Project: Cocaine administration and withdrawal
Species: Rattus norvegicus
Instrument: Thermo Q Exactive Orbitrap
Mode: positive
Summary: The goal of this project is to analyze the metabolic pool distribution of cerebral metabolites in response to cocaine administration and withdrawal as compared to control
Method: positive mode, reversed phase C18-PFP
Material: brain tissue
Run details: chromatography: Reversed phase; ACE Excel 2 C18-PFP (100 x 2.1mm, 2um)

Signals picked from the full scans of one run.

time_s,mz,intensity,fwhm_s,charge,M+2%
154,413.1,3.5e4,2,-,-
154,216.2,3.4e4,5,-,-
154,665.9,3.0e4,5,-,-
154,743.2,3.0e4,3,-,-
154,849.7,2.9e4,2,-,-
154,622.4,2.7e4,6,-,-
154,607.0,9.6e4,3,1,28
154,302.0,7.1e4,3,-,-
154,577.0,7.1e4,3,-,-
154,217.1,6.5e4,5,-,-
154,714.3,4.9e4,2,1,-
154,456.8,4.7e4,4,-,-
154,609.4,4.4e4,5,-,-
154,615.0,3.3e4,3,-,-
154,968.8,3.3e4,2,-,-
154,474.9,3.1e4,4,-,-
154,423.0,3.0e4,3,-,-
154,422.1,2.9e4,3,-,-
154,664.1,2.8e4,6,-,-
154,653.1,8.4e4,2,-,-
154,612.0,6.1e4,3,1,26
154,584.3,5.4e4,2,-,-
154,622.9,5.2e4,2,-,-
154,651.9,4.3e4,2,-,-
154,803.3,4.1e4,5,-,-
154,541.9,4.1e4,2,-,-
154,104.3,3.9e4,9,-,-
154,605.1,3.7e4,2,-,-
154,637.5,3.4e4,3,-,-
154,291.3,3.0e4,2,-,-
154,629.6,2.7e4,4,-,-
155,584.7,8.3e4,2,-,-
155,481.2,6.0e4,3,-,-
155,318.1,4.5e4,2,-,-
155,319.2,3.4e4,4,-,-
155,785.1,3.3e4,5,1,-
155,770.4,3.2e4,4,1,-
155,610.2,2.9e4,4,-,-
155,393.3,4.9e4,4,-,-
155,948.0,4.4e4,2,-,-
